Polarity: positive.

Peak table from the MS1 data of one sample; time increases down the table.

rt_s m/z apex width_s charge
928 182.959 4.5e1 6 -
928 142.994 3.8e1 4 -
928 640.590 2.5e1 4 -
928 101.012 2.5e1 7 -
928 555.529 2.2e1 8 -
928 338.329 2.1e1 6 -
929 165.992 3.2e1 5 -
929 553.514 3.2e1 14 -
929 565.500 2.9e1 10 -
929 523.478 2.5e1 4 -
929 647.571 2.4e1 3 -
929 136.023 1.3e1 5 -
929 313.893 1.1e1 4 -
930 607.565 3.1e1 5 -
930 529.217 2.9e1 4 -
930 631.550 1.9e1 8 -
930 185.117 1.2e1 7 -
930 622.571 5.2e1 16 -
930 648.599 4.2e1 7 -
930 533.452 1.4e1 4 -
931 634.571 4.9e1 4 -
931 580.527 4.6e1 4 -
931 662.599 3.7e1 5 -
931 672.595 2.2e1 8 -
931 587.488 2.1e1 3 -
931 569.545 2.0e1 7 -
931 698.591 1.8e1 4 -
931 636.589 5.4e1 25 -
931 594.547 5.2e1 10 -
931 606.553 4.5e1 6 -
931 273.155 1.8e1 5 -
931 306.874 9.1e0 5 -
932 540.511 4.6e1 5 -
932 610.573 4.3e1 5 -
932 560.479 3.6e1 3 -
932 676.610 3.5e1 3 -
932 895.351 1.9e1 6 -
932 718.660 1.4e1 6 -
932 369.270 1.2e1 3 -
932 483.439 8.3e0 4 -
932 883.384 3.4e1 7 -
932 600.511 2.5e1 9 -
932 114.017 2.3e1 11 -
932 679.612 1.9e1 3 -
932 494.786 1.7e1 5 -
932 124.971 1.4e1 6 -
932 671.571 9.1e0 4 -
933 658.572 2.9e1 6 -
933 595.545 2.6e1 5 -
933 572.459 2.1e1 3 -
933 484.444 1.8e1 4 -
933 156.988 1.8e1 4 -
933 660.585 3.4e1 3 -
933 165.989 3.0e1 4 -
933 591.523 2.8e1 5 -
933 137.968 9.7e0 4 -
934 716.634 2.2e1 4 -
934 182.186 1.3e1 4 -
934 507.445 1.2e1 5 -
934 688.608 3.7e1 8 -
934 427.268 3.1e1 3 -
934 556.533 2.5e1 5 -
934 659.572 2.0e1 6 -
934 110.026 1.2e1 7 -
934 105.959 1.0e1 10 -
935 576.495 4.8e1 11 -
935 574.489 4.1e1 7 -
935 101.015 2.3e1 14 -
935 182.963 4.9e1 9 -
935 662.586 4.8e1 4 -
935 630.540 4.7e1 8 -
935 758.505 3.2e1 3 -
935 508.459 2.7e1 5 -
935 628.542 2.4e1 5 -
935 521.442 1.7e1 4 -
935 140.957 9.4e0 4 -
936 581.535 3.4e1 5 -
936 284.907 3.0e1 4 -
936 705.410 1.1e1 4 -
936 582.544 4.7e1 11 -
936 644.556 4.2e1 18 -
936 637.595 3.3e1 6 -
936 712.613 1.5e1 3 -
936 613.467 1.3e1 5 -
937 524.490 4.2e1 4 1
937 572.480 2.5e1 6 -
937 928.139 1.2e1 4 -
937 609.556 3.3e1 6 -
937 597.568 2.2e1 6 -
937 482.428 1.6e1 5 -
937 643.549 1.4e1 6 -
937 700.520 1.4e1 4 -
937 466.411 1.3e1 4 -
937 217.100 9.6e0 5 -
938 616.517 3.3e1 8 -
938 146.983 2.7e1 12 -
938 506.434 2.5e1 4 -
938 537.490 2.0e1 4 -
938 514.502 1.7e1 7 -
938 286.893 1.4e1 7 -
938 145.959 4.5e1 4 -
938 522.470 3.8e1 6 -
938 617.372 2.8e1 4 -
938 102.130 1.3e1 6 -
939 406.310 5.1e1 3 -
939 651.587 3.2e1 5 -
939 617.534 3.2e1 8 -
939 656.571 2.1e1 5 -
939 856.453 1.7e1 3 -
939 117.962 1.3e1 4 -
939 338.322 5.2e1 10 -
939 662.611 4.2e1 5 -
939 676.619 3.4e1 8 -
939 512.477 3.2e1 7 -
939 457.260 1.6e1 7 -
939 730.459 6.1e0 5 -
940 648.590 4.9e1 10 -
940 534.457 4.1e1 9 -
940 182.959 4.0e1 3 -
940 560.479 3.6e1 8 -
940 520.446 3.3e1 3 -
940 706.642 2.5e1 3 -
940 383.259 2.4e1 5 -
940 705.646 2.1e1 5 -
940 468.418 2.0e1 7 -
940 642.547 2.0e1 4 -
940 504.416 1.8e1 4 -
940 486.464 9.2e0 3 -
940 634.570 4.8e1 10 -
940 646.577 4.6e1 17 -
940 671.573 1.9e1 4 -
940 927.145 1.8e1 6 -
940 138.976 1.7e1 3 -
941 618.543 5.5e1 13 -
941 664.604 4.1e1 4 -
941 621.559 3.7e1 11 -
941 413.244 3.3e1 6 -
941 884.402 3.2e1 7 -
941 589.515 2.9e1 9 -
941 862.416 2.7e1 5 -
941 113.520 9.1e0 5 -
941 510.473 4.6e1 4 -
941 482.437 2.6e1 6 -
941 514.490 2.4e1 3 -
941 573.336 2.3e1 4 -
941 691.632 1.9e1 6 -
941 511.466 1.8e1 6 -
941 515.316 1.8e1 5 -
941 229.134 1.6e1 5 -
942 546.467 2.5e1 5 -
942 100.967 1.4e1 9 -
942 536.478 5.3e1 19 1
942 593.526 4.3e1 7 -
942 555.539 2.4e1 4 -
942 742.652 1.3e1 4 -
942 519.434 9.1e0 4 -
943 145.955 3.0e1 4 -
943 651.620 2.7e1 3 -
943 583.555 1.7e1 3 -
943 548.478 5.0e1 5 -
943 602.523 4.5e1 11 -
943 510.460 4.4e1 4 -
943 522.460 4.3e1 8 -
943 688.620 3.4e1 5 -
943 182.963 3.4e1 3 -
943 588.511 3.4e1 4 -
943 587.480 2.1e1 5 -
943 494.771 1.3e1 2 -
944 529.328 4.3e1 4 -
944 706.644 3.3e1 4 -
944 656.555 2.9e1 5 -
944 182.191 1.5e1 5 -
944 717.658 1.5e1 4 -
944 678.630 3.4e1 4 -
944 597.559 2.9e1 7 -
944 690.631 2.8e1 2 -
944 698.591 1.9e1 5 -
944 158.966 1.9e1 5 -
944 453.749 1.6e1 4 -
944 393.264 9.1e0 6 -
945 526.488 4.5e1 4 -
945 624.588 4.5e1 11 -
945 662.606 4.3e1 9 -
945 496.448 3.2e1 4 -
945 565.511 3.0e1 8 -
945 569.536 3.0e1 6 -
945 136.024 1.6e1 6 -
945 885.417 1.2e1 9 -
945 610.580 5.1e1 4 -
945 600.502 3.0e1 6 -
945 677.605 2.1e1 5 -
945 691.437 1.2e1 4 -
945 516.412 1.2e1 4 -
945 170.094 9.1e0 3 -
946 596.551 4.5e1 5 -
946 616.531 3.8e1 29 -
946 284.898 2.1e1 4 -
946 518.436 2.0e1 4 -
946 652.613 4.3e1 8 -
946 507.243 4.2e1 4 -
